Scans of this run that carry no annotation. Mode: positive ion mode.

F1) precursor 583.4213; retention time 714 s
|Ion m/z|Abundance|
|---:|---:|
|581.3685|100|
|583.4167|93|
|318.2380|6|
|290.2133|4|
|227.0080|4|
|214.1675|4|
|175.9392|4|
|318.2592|4|

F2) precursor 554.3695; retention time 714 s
|Ion m/z|Abundance|
|---:|---:|
|554.3705|100|
|551.6259|18|
|552.6229|8|
|177.1162|8|
|551.6912|7|
|257.2402|7|
|175.1125|7|
|174.0486|6|
|301.2656|6|
|226.9529|6|
|552.3685|6|
|552.7003|6|
|292.9957|6|
|364.7997|6|

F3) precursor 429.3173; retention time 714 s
|Ion m/z|Abundance|
|---:|---:|
|429.3173|100|
|311.2981|11|
|312.3021|3|
|315.1227|3|
|427.3073|3|
|397.2589|2|
|189.0278|2|
|320.2564|2|
|191.0136|2|
|203.0213|2|
|262.0412|2|
|309.3094|2|
|427.2314|2|
|149.0102|2|

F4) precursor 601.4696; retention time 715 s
|Ion m/z|Abundance|
|---:|---:|
|601.4736|100|
|599.4758|16|
|599.4315|13|
|265.2614|8|
|383.0922|7|
|331.2423|7|
|532.4204|6|
|382.0067|6|
|249.1085|6|
|190.0618|6|
|432.3480|6|
|399.2557|5|
|248.0898|5|
|230.0137|5|

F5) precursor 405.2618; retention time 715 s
|Ion m/z|Abundance|
|---:|---:|
|405.2587|100|
|196.1088|9|
|181.0858|5|
|179.0870|4|
|293.1332|4|
|270.0393|4|
|203.0698|3|
|167.0092|3|
|293.1674|3|
|181.1041|3|
|202.0325|3|
|283.2754|3|
|184.0627|2|
|206.1280|2|

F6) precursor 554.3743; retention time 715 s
|Ion m/z|Abundance|
|---:|---:|
|554.3708|100|
|551.6273|14|
|177.1149|12|
|552.3710|12|
|313.1779|9|
|552.6311|8|
|221.1359|6|
|320.2480|6|
|226.9459|5|
|551.3765|5|
|551.4104|5|
|172.1124|5|
|283.2857|5|
|552.4403|5|

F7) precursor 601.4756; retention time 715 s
|Ion m/z|Abundance|
|---:|---:|
|599.4448|100|
|599.9011|22|
|273.0932|20|
|162.0227|19|
|599.3296|19|
|523.4252|18|
|243.1122|18|
|411.1382|17|
|505.3152|17|
|154.9863|17|
|304.2271|17|
|271.1184|16|
|311.1892|16|
|272.2674|16|

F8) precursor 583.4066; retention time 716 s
|Ion m/z|Abundance|
|---:|---:|
|581.3687|100|
|466.1060|6|
|515.3503|4|
|196.1340|4|

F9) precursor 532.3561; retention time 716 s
|Ion m/z|Abundance|
|---:|---:|
|532.3574|100|
|471.1068|42|
|365.1133|14|
|277.2151|12|
|177.1097|10|
|515.3629|9|
|403.2654|7|
|169.9978|7|
|403.2300|7|
|465.3289|6|
|530.4047|6|
|472.1021|5|
|165.0934|5|
|489.4199|5|

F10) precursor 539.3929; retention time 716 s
|Ion m/z|Abundance|
|---:|---:|
|539.3945|100|
|537.3414|97|
|172.1147|14|
|311.2946|8|
|256.2594|7|

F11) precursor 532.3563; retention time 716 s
|Ion m/z|Abundance|
|---:|---:|
|532.3531|100|
|471.1204|27|
|365.1111|18|
|403.2421|12|
|260.9485|11|
|515.3672|10|
|472.1218|10|
|177.1084|9|
|229.0035|8|
|357.2234|8|
|530.3292|7|
|274.7973|7|
|184.9793|7|
|321.2470|7|

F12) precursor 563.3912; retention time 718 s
|Ion m/z|Abundance|
|---:|---:|
|561.3998|100|
|563.3909|56|
|321.2376|31|
|475.3347|23|
|293.2064|21|
|447.3191|17|
|243.1584|15|
|476.3407|11|
|271.1950|9|
|425.3219|8|
|453.3576|6|
|323.2635|6|
|448.3216|6|
|420.3171|5|

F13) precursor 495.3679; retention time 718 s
|Ion m/z|Abundance|
|---:|---:|
|493.3148|100|
|495.3667|66|

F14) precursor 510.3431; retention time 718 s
|Ion m/z|Abundance|
|---:|---:|
|508.3461|100|
|166.0879|96|
|256.2720|75|
|508.4346|71|
|213.2134|69|
|229.8043|69|
|318.2865|68|
|332.2997|65|
|341.1933|64|
|179.9588|63|
|287.1511|63|
|323.1718|63|
|170.1293|61|
|294.2490|61|

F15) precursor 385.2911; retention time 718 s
|Ion m/z|Abundance|
|---:|---:|
|385.2926|100|
|201.9454|11|
|294.3180|6|
|324.3320|6|
|217.9529|6|
|169.0076|6|
|383.3085|5|
|193.0523|5|
|174.0230|5|
|186.9957|5|
|174.1096|5|
|178.9238|5|
|162.1408|5|
|186.0398|5|

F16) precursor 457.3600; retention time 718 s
|Ion m/z|Abundance|
|---:|---:|
|318.2371|100|
|455.3517|84|
|187.0650|72|
|320.2454|71|
|283.2631|64|
|355.2992|61|
|315.1642|57|
|321.2551|56|
|168.1069|54|
|194.1167|54|
|261.0767|51|
|300.2348|51|
|313.1563|51|
|174.0141|50|

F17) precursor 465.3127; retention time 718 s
|Ion m/z|Abundance|
|---:|---:|
|463.3050|100|
|271.1857|14|
|172.1152|13|
|229.0231|9|
|300.2240|9|
|337.1946|9|
|226.9518|7|
|409.2652|7|
|153.0566|7|
|355.2821|7|
|263.0352|7|
|295.0765|7|
|186.0115|7|
|159.0284|6|

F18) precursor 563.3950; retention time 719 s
|Ion m/z|Abundance|
|---:|---:|
|561.3943|100|
|563.3914|47|
|293.2109|25|
|475.3566|24|
|321.2471|15|
|476.3335|9|
|447.3110|9|
|271.1872|7|
|243.1618|6|
|322.2517|6|
|476.3946|6|
|419.2771|6|
|397.3034|5|
|453.3572|5|

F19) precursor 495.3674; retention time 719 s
|Ion m/z|Abundance|
|---:|---:|
|493.3149|100|
|495.3653|84|

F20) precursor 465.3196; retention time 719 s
|Ion m/z|Abundance|
|---:|---:|
|463.2919|100|
|463.3251|62|
|355.3017|39|
|271.1981|35|
|182.0220|25|
|149.1481|22|
|463.3771|21|
|348.1035|21|
|161.0130|20|
|172.1216|20|
|184.8840|19|
|196.8960|19|
|175.0121|18|
|186.0854|18|

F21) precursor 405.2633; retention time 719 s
|Ion m/z|Abundance|
|---:|---:|
|405.2586|100|
|196.1138|11|
|180.0819|7|
|293.1346|7|
|178.0718|4|
|194.0971|4|
|181.0892|3|
|195.1241|3|
|155.0064|3|
|312.1494|3|
|403.2668|3|
|172.1563|3|
|403.3129|3|
|231.9359|3|

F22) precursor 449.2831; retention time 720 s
|Ion m/z|Abundance|
|---:|---:|
|449.2896|100|
|186.0990|2|
|447.2952|2|
|447.3466|2|
|181.0701|1|
|183.1064|1|
|337.1576|1|
|206.0363|1|
|156.0833|1|
|146.1291|1|
|189.0550|1|
|411.2128|1|
|167.9907|1|
|215.0880|1|

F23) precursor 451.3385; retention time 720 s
|Ion m/z|Abundance|
|---:|---:|
|449.2878|100|
|451.3365|20|

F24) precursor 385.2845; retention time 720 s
|Ion m/z|Abundance|
|---:|---:|
|385.2901|100|
|294.3363|9|
|201.9439|8|
|172.1054|6|
|219.0331|6|
|145.0370|5|
|160.9992|5|
|283.1604|5|
|233.1585|4|
|203.1794|4|
|238.0342|4|
|174.0172|4|
|383.3163|4|
|323.1631|4|

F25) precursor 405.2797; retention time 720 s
|Ion m/z|Abundance|
|---:|---:|
|178.0798|100|
|196.1128|65|
|149.0292|58|
|284.2618|41|
|362.2216|31|
|227.2053|30|
|390.2362|30|
|403.2556|29|
|197.1174|27|
|287.9559|27|
|334.1716|26|
|284.2900|25|
|176.1090|25|
|222.9542|25|

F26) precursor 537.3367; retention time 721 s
|Ion m/z|Abundance|
|---:|---:|
|537.3359|100|
|172.1093|2|
|381.7942|2|
|408.7822|2|
|535.3571|2|
|256.2600|2|
|172.8659|2|
|363.7938|2|
|367.1133|2|
|337.1910|2|
|144.8896|1|
|185.9962|1|
|222.1396|1|
|165.8897|1|

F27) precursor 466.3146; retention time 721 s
|Ion m/z|Abundance|
|---:|---:|
|464.3047|100|
|243.1517|72|
|172.1175|60|
|355.2775|59|
|327.2568|48|
|225.0292|43|
|204.9982|40|
|233.0502|36|
|157.0024|34|
|183.1771|34|
|258.0399|34|
|189.2014|29|
|194.0302|28|
|296.0862|28|

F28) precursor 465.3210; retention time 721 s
|Ion m/z|Abundance|
|---:|---:|
|463.3039|100|
|243.1626|28|
|463.3711|18|
|327.2581|17|
|355.2801|16|
|167.0667|13|
|172.1222|12|
|173.0833|12|
|183.1730|12|
|155.1113|12|
|390.1465|12|
|204.0873|11|
|345.1201|11|
|155.0666|11|

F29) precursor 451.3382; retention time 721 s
|Ion m/z|Abundance|
|---:|---:|
|449.2877|100|
|451.3358|30|
|337.1575|5|

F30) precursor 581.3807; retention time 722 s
|Ion m/z|Abundance|
|---:|---:|
|579.3848|100|
|465.3308|76|
|466.3112|68|
|538.0312|61|
|318.2354|56|
|390.2771|56|
|251.0682|54|
|185.0121|53|
|236.0411|52|
|184.0312|50|
|313.1814|46|
|188.1407|44|
|285.2064|44|
|290.2045|44|

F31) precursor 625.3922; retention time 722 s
|Ion m/z|Abundance|
|---:|---:|
|625.3900|100|
|623.3569|6|
|623.4048|4|
|622.4208|4|
|473.1169|4|
|155.0641|4|
|226.9619|3|
|318.2406|3|
|623.3080|3|
|386.9969|3|
|230.9911|2|
|519.3486|2|

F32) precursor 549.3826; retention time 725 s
|Ion m/z|Abundance|
|---:|---:|
|321.1610|100|
|195.0969|81|
|439.3339|63|
|547.3941|44|
|355.2834|31|
|547.4493|31|
|211.2081|29|
|196.1046|28|
|461.3138|27|
|210.1884|24|
|189.0485|23|
|377.2548|23|
|204.9470|22|
|439.3666|22|

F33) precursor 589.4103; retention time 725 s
|Ion m/z|Abundance|
|---:|---:|
|319.2293|100|
|451.3652|75|
|271.1870|68|
|501.3575|60|
|145.0191|56|
|291.2473|46|
|503.3802|40|
|419.2820|40|
|174.1416|36|
|279.2494|34|
|296.2140|33|
|562.9781|32|
|250.1869|31|
|319.2918|31|

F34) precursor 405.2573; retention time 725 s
|Ion m/z|Abundance|
|---:|---:|
|405.2617|100|
|196.1113|10|
|403.2499|4|
|403.3569|4|
|403.3054|2|
|403.4083|2|
|149.0240|2|
|403.1696|2|
|336.3031|2|
|360.3304|2|
|177.0456|2|
|391.3398|2|
|167.1183|2|
|195.1025|1|

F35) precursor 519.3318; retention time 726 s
|Ion m/z|Abundance|
|---:|---:|
|517.3718|100|
|451.3425|5|

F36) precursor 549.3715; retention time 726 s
|Ion m/z|Abundance|
|---:|---:|
|547.4062|100|
|195.0986|36|
|321.1800|35|
|355.2822|35|
|356.2812|33|
|289.1045|29|
|299.1983|27|
|412.3530|24|
|321.2655|24|
|261.0578|24|
|546.4614|24|
|238.1394|21|
|189.0199|21|
|339.3176|20|

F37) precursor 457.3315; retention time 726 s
|Ion m/z|Abundance|
|---:|---:|
|320.2570|100|
|455.3340|71|
|200.2022|62|
|455.1972|56|
|148.9705|55|
|155.0539|53|
|372.9703|53|
|158.0967|50|
|331.1100|50|
|301.1659|48|
|183.0096|44|
|314.1692|43|
|165.1620|42|
|319.2256|42|

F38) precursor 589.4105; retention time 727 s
|Ion m/z|Abundance|
|---:|---:|
|319.2294|100|
|473.3174|77|
|271.1842|56|
|384.0125|40|
|172.1158|36|
|587.4180|28|
|451.3443|26|
|320.2300|26|
|468.1431|25|
|501.3655|25|
|474.3634|24|
|447.3166|22|
|173.1189|20|
|474.3341|20|

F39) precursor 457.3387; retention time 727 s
|Ion m/z|Abundance|
|---:|---:|
|455.3550|100|
|455.3976|83|
|455.3214|72|
|312.1518|53|
|320.2448|49|
|308.8520|48|
|179.0641|47|
|189.1680|46|
|178.0816|45|
|219.0017|45|
|331.1649|43|
|186.1309|42|
|342.3040|41|
|173.1317|41|

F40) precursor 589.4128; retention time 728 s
|Ion m/z|Abundance|
|---:|---:|
|319.2252|100|
|501.3628|49|
|271.1902|39|
|445.2864|21|
|320.2356|16|
|502.3677|15|
|451.3483|13|
|479.3680|13|
|279.2428|10|
|503.3518|10|
|384.0092|8|
|272.1900|6|
|181.0294|6|
|295.1332|6|

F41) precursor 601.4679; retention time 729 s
|Ion m/z|Abundance|
|---:|---:|
|601.4647|100|
|599.4479|10|
|318.2403|5|
|231.1074|4|
|169.2053|4|
|495.0682|4|
|499.8387|3|
|492.3360|3|
|320.2745|3|
|478.3846|3|
|342.1637|3|
|489.2849|3|
|184.9510|3|
|259.0532|3|

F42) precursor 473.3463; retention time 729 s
|Ion m/z|Abundance|
|---:|---:|
|172.1153|100|
|473.3473|55|
|173.1190|14|
|174.1098|4|

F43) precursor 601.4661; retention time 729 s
|Ion m/z|Abundance|
|---:|---:|
|601.4670|100|
|599.4534|4|
|599.4005|2|
|599.3671|2|
|599.5165|1|
|239.1166|1|
|599.8792|1|
|172.1320|1|
|304.2299|1|
|309.2423|1|
|297.2313|1|
|290.2212|1|
|323.1808|1|
|477.3877|1|

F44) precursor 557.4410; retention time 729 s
|Ion m/z|Abundance|
|---:|---:|
|557.4376|100|
|555.4175|7|
|555.4485|6|
|271.1859|2|
|536.0091|2|
|318.2385|2|
|453.3856|1|
|331.1320|1|
|253.0496|1|
|541.4513|1|
|320.2601|1|
|315.0696|1|
|477.3587|1|
|537.5763|1|

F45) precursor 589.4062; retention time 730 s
|Ion m/z|Abundance|
|---:|---:|
|319.2212|100|
|271.1897|53|
|501.3497|48|
|445.2881|41|
|320.2273|37|
|447.3271|28|
|479.3683|25|
|291.1895|23|
|501.4022|23|
|446.2898|21|
|467.4842|17|
|445.3271|16|
|448.3145|15|
|293.1763|15|

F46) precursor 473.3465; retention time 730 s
|Ion m/z|Abundance|
|---:|---:|
|172.1160|100|
|473.3438|54|
|173.1191|15|
|174.1126|5|

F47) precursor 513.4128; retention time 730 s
|Ion m/z|Abundance|
|---:|---:|
|513.4122|100|
|511.4064|19|
|256.2704|4|
|511.3247|4|
|169.2023|3|
|439.2029|2|
|283.2608|2|
|257.2779|2|
|177.1021|2|
|511.5308|2|
|202.9761|2|
|318.2515|2|
|274.1668|1|
|185.0817|1|

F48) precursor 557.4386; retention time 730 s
|Ion m/z|Abundance|
|---:|---:|
|557.4378|100|
|555.4141|3|
|555.4420|3|
|528.0801|1|
|313.3207|1|
|177.1225|1|
|207.0131|1|
|158.9635|1|
|333.2333|1|
|190.0153|1|
|368.0603|1|
|402.2957|1|
|555.4980|1|
|269.1927|1|

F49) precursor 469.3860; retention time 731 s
|Ion m/z|Abundance|
|---:|---:|
|469.3869|100|
|172.1155|68|
|467.3663|8|
|173.1204|5|
|286.0370|4|

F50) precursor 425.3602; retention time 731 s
|Ion m/z|Abundance|
|---:|---:|
|425.3590|100|
|423.3355|8|
|189.0181|4|
|202.0447|3|
|165.0254|3|
|301.1384|3|
|147.9941|3|
|203.1201|3|
|198.0511|2|
|160.0149|2|
|309.2802|2|
|188.9931|2|
|380.2059|2|
|158.9587|2|

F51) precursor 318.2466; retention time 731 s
|Ion m/z|Abundance|
|---:|---:|
|316.2231|100|
|316.1796|15|
|316.1463|15|

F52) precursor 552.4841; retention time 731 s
|Ion m/z|Abundance|
|---:|---:|
|550.6171|100|
|550.6639|71|
|313.1789|49|
|550.3915|42|
|550.4330|36|
|196.1015|31|
|361.3350|28|
|465.2461|27|
|480.3022|26|
|550.7365|26|
|177.0716|26|
|149.1295|24|
|201.0428|24|
|293.2367|24|

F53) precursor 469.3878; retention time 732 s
|Ion m/z|Abundance|
|---:|---:|
|469.3865|100|
|172.1161|36|
|173.1167|3|
|467.3785|3|
|286.0366|2|

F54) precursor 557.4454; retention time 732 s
|Ion m/z|Abundance|
|---:|---:|
|557.4399|100|
|555.4146|8|
|532.3500|3|
|506.9756|2|
|555.3256|2|
|308.1380|2|
|322.1712|2|
|340.1008|2|
|263.1822|2|
|306.1606|2|
|283.2744|2|
|341.0115|2|
|321.0701|1|
|322.9083|1|

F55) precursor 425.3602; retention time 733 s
|Ion m/z|Abundance|
|---:|---:|
|425.3613|100|
|423.3511|3|
|189.0114|2|
|167.1096|1|
|301.1383|1|
|423.2093|1|
|423.3910|1|
|315.1197|1|
|350.2299|1|
|184.0329|1|
|201.9765|1|
|149.0186|1|
|290.2153|1|
|174.0040|1|

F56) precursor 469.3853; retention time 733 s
|Ion m/z|Abundance|
|---:|---:|
|469.3858|100|
|172.1152|69|
|467.3726|8|
|173.1165|5|
|286.0319|4|

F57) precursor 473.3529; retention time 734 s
|Ion m/z|Abundance|
|---:|---:|
|172.1161|100|
|173.1177|14|
|174.1096|5|
|471.3618|4|

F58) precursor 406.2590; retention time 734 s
|Ion m/z|Abundance|
|---:|---:|
|406.2581|100|
|196.1147|13|
|293.1395|10|
|174.1344|5|
|178.0799|4|
|180.0839|4|
|165.0667|3|
|195.1023|3|
|181.0951|3|
|211.1767|3|
|293.1713|3|
|292.1291|3|
|183.1827|2|
|303.1056|2|

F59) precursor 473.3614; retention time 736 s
|Ion m/z|Abundance|
|---:|---:|
|172.1161|100|
|173.1185|16|
|174.1111|6|
|471.1274|5|
|471.3833|5|

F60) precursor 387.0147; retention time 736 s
|Ion m/z|Abundance|
|---:|---:|
|385.2961|100|
|203.9421|13|
|201.9426|12|
|172.1233|7|
|211.9372|6|
|294.3099|6|
|214.1727|6|
|318.2395|6|
|216.9359|4|

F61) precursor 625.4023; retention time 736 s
|Ion m/z|Abundance|
|---:|---:|
|225.0562|100|
|623.3624|99|
|155.0661|83|
|269.1001|81|
|479.3312|80|
|388.2373|72|
|173.9983|71|
|561.3959|71|
|193.0276|60|
|604.7158|59|
|242.9488|57|
|622.9267|57|
|216.9199|56|
|318.2829|55|

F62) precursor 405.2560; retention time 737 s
|Ion m/z|Abundance|
|---:|---:|
|196.1093|100|
|178.0751|54|
|293.1321|54|
|181.0897|49|
|165.0713|43|
|194.0946|43|
|197.1251|38|
|180.0774|37|
|152.0672|36|
|177.0675|31|
|403.2376|28|
|390.2303|24|
|178.1054|24|
|155.0665|22|

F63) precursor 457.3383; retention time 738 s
|Ion m/z|Abundance|
|---:|---:|
|284.2650|100|
|455.3899|89|
|198.1676|84|
|202.9964|81|
|315.1525|74|
|225.0800|73|
|341.1781|73|
|411.9331|69|
|183.0981|67|
|455.3352|67|
|227.1573|66|
|310.3184|66|
|210.9889|64|
|333.0708|64|

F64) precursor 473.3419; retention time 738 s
|Ion m/z|Abundance|
|---:|---:|
|172.1165|100|
|473.3450|79|
|173.1188|11|
|471.0981|5|
|174.1136|4|

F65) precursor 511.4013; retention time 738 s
|Ion m/z|Abundance|
|---:|---:|
|511.3971|100|
|256.2592|20|
|283.2549|14|
|509.3428|12|
|509.2791|6|
|177.1290|5|
|151.1005|5|
|169.0732|5|
|220.0622|4|
|232.9856|4|
|313.9520|4|
|271.1484|4|
|495.3289|4|
|375.1582|4|

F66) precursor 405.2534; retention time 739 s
|Ion m/z|Abundance|
|---:|---:|
|196.1108|100|
|180.0778|42|
|293.1375|33|
|178.0812|31|
|194.0942|29|
|181.0840|25|
|165.0888|22|
|151.0484|18|
|165.0701|16|
|180.1104|16|
|179.0910|15|
|177.0802|14|
|171.1068|14|
|331.1774|13|

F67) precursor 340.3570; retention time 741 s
|Ion m/z|Abundance|
|---:|---:|
|340.3579|100|
|172.1659|8|
|186.1842|6|
|158.1471|5|
|145.1416|5|
|298.3592|4|
|184.2081|4|
|284.2981|4|
|246.0459|3|
|149.1319|3|
|282.3335|3|
|295.1914|3|
|293.1783|3|
|158.1144|3|

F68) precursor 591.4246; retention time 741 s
|Ion m/z|Abundance|
|---:|---:|
|591.4319|100|
|589.4313|93|
|321.2472|34|
|475.3369|26|
|293.2043|23|
|271.1821|14|
|299.2269|13|
|476.3474|12|
|505.3770|11|
|453.3396|10|
|374.1741|9|
|503.3668|9|
|421.1534|9|
|401.3754|8|

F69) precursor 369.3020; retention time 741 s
|Ion m/z|Abundance|
|---:|---:|
|324.3272|100|
|325.3350|22|
|158.1047|15|
|199.9714|11|
|200.2015|11|
|200.2263|10|
|163.1488|10|
|341.2386|10|
|199.1283|10|
|239.2612|9|
|151.9713|9|
|281.1530|9|
|167.9898|9|
|324.1833|8|

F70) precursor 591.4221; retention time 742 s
|Ion m/z|Abundance|
|---:|---:|
|591.4283|100|
|589.4176|86|
|321.2440|60|
|503.3732|55|
|447.3126|34|
|293.2069|27|
|271.1967|22|
|589.5107|21|
|299.2271|21|
|504.3757|19|
|322.2391|18|
|419.3040|12|
|475.3575|10|
|425.3223|10|

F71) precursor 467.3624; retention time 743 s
|Ion m/z|Abundance|
|---:|---:|
|172.1154|100|
|465.3596|6|
|268.0251|6|

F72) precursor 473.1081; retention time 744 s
|Ion m/z|Abundance|
|---:|---:|
|471.1043|100|
|473.1045|89|
|172.1162|52|
|173.1196|7|
|286.0337|5|

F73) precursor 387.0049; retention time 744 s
|Ion m/z|Abundance|
|---:|---:|
|385.2937|100|
|201.9451|15|
|211.9394|13|
|203.9339|5|
|213.9387|5|
|294.3185|4|
|172.1181|4|
|215.9620|4|

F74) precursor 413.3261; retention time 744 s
|Ion m/z|Abundance|
|---:|---:|
|413.3235|100|
|297.2825|5|
|411.3252|3|
|172.1210|2|
|245.0285|2|
|229.9693|2|
|181.0815|2|
|190.1344|2|
|311.2823|2|
|179.0313|2|
|348.1589|2|
|145.0909|2|
|370.2220|2|
|186.0018|2|

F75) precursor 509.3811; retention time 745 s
|Ion m/z|Abundance|
|---:|---:|
|507.3328|100|
|509.3795|62|
|425.5216|11|
|182.0848|10|
|507.2652|10|
|256.2618|9|
|172.1133|9|
|320.3080|8|
|359.7879|8|
|381.8211|8|
|159.0760|7|
|421.2289|7|
|272.9645|7|
|492.7371|7|

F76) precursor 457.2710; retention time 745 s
|Ion m/z|Abundance|
|---:|---:|
|457.2762|100|
|455.3624|9|
|320.2578|6|
|455.3239|5|
|315.1201|5|
|186.9802|4|
|166.1360|4|
|198.0803|4|
|256.2769|3|
|151.0410|3|
|355.2527|3|
|178.1169|3|
|283.2787|3|
|331.0806|3|

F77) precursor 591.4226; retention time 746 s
|Ion m/z|Abundance|
|---:|---:|
|589.4241|100|
|591.4163|66|
|321.2364|32|
|503.3888|26|
|299.2222|24|
|448.3127|19|
|421.1667|16|
|293.2151|14|
|385.9918|13|
|589.2981|13|
|475.3273|13|
|419.2796|11|
|248.2048|11|
|229.0060|10|

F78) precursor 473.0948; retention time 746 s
|Ion m/z|Abundance|
|---:|---:|
|471.1046|100|
|172.1154|34|
|173.1204|4|

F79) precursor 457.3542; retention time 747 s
|Ion m/z|Abundance|
|---:|---:|
|457.3493|100|
|455.3245|3|
|189.0089|2|
|181.0896|2|
|233.0841|2|
|320.2819|1|
|455.2275|1|
|270.3174|1|
|340.3370|1|
|345.2174|1|
|455.1859|1|
|184.1809|1|
|315.1551|1|
|284.2854|1|

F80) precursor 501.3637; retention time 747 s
|Ion m/z|Abundance|
|---:|---:|
|499.3785|100|
|172.1185|45|
|384.0098|36|
|346.2122|34|
|382.0182|32|
|427.3449|28|
|499.4855|28|
|194.1251|26|
|499.2602|24|
|210.1119|24|
|316.2259|23|
|193.1083|20|
|273.1058|20|
|162.9076|20|

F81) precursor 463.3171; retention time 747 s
|Ion m/z|Abundance|
|---:|---:|
|461.3130|100|
|219.0239|22|
|229.0351|12|
|172.1228|10|
|337.1710|9|
|182.0817|9|
|163.9597|7|
|335.1902|7|

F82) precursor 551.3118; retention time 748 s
|Ion m/z|Abundance|
|---:|---:|
|549.3595|100|
|298.3678|17|

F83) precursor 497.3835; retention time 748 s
|Ion m/z|Abundance|
|---:|---:|
|497.3802|100|
|495.3330|38|
|495.3778|27|
|494.3305|8|
|198.1863|6|
|495.5181|6|
|323.1515|5|
|457.3409|5|
|255.1365|5|
|189.2069|5|
|194.1112|4|
|229.1104|4|
|199.8216|4|
|301.1658|4|

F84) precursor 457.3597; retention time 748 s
|Ion m/z|Abundance|
|---:|---:|
|455.3322|100|
|455.1849|72|
|455.3678|65|
|283.2672|55|
|313.1647|55|
|320.2499|53|
|315.1252|43|
|419.2773|42|
|231.1766|38|
|331.1145|38|
|158.9633|37|
|313.1919|35|
|440.2218|34|
|342.1580|33|

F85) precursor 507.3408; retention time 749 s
|Ion m/z|Abundance|
|---:|---:|
|505.3365|100|
|437.1866|16|
|172.1124|14|
|318.2353|11|
|155.0698|10|
|319.2504|10|
|194.1556|9|
|381.1818|9|
|438.1890|9|

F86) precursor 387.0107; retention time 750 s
|Ion m/z|Abundance|
|---:|---:|
|385.2907|100|
|201.9476|11|
|211.9363|9|
|172.1165|7|
|203.9426|6|
|215.9589|5|

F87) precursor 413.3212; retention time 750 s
|Ion m/z|Abundance|
|---:|---:|
|413.3248|100|
|301.0645|3|
|172.1103|3|
|215.9770|3|
|183.0109|2|
|178.0228|2|
|411.3729|2|
|182.0988|2|
|212.1217|2|
|231.0080|2|
|411.3312|2|
|242.0853|2|
|393.2837|2|

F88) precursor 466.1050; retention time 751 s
|Ion m/z|Abundance|
|---:|---:|
|172.1175|100|
|464.3021|95|
|219.0191|50|
|313.1245|37|
|463.3025|32|
|205.0084|31|
|262.0223|30|
|249.0675|28|
|206.9971|27|
|221.0171|24|
|466.1041|23|
|187.9764|20|
|233.0265|20|
|229.0181|20|

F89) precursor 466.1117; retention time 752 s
|Ion m/z|Abundance|
|---:|---:|
|464.3080|100|
|172.1224|60|
|466.1184|52|
|463.3086|47|
|219.0211|42|
|229.0459|37|
|205.0023|28|
|281.0598|25|
|281.0442|24|
|218.9821|23|
|314.1366|23|
|216.9927|23|
|232.0394|23|
|271.0850|23|

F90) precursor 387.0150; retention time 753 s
|Ion m/z|Abundance|
|---:|---:|
|385.2908|100|
|201.9395|12|
|172.1152|9|
|215.9571|6|
|203.9413|4|
|203.9603|4|
|172.1507|4|

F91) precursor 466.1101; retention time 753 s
|Ion m/z|Abundance|
|---:|---:|
|172.1164|100|
|205.0082|63|
|464.2964|58|
|219.0296|53|
|221.0179|37|
|281.0351|37|
|464.3573|34|
|278.0204|31|
|204.9787|30|
|247.0465|27|
|233.0362|27|
|432.1206|26|
|433.1299|25|
|229.0436|24|

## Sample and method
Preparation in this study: Culture on 10% cheese curd agar 3 days, acetonitrile extraction with sonication 1 h, dried, redissolved in methanol; UPLC C18, water/ACN 0.1% formic acid gradient 10-100% B; Bruker compact or Impact II qTOF.
Extract: acetonitrile
Method: Bruker compact qTOF, 90% methanol
Run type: medium control
Medium: 10% cheese curd agar
Title: 20200311 Pseudomonas psychrophila sp JB418 MS2
Accession: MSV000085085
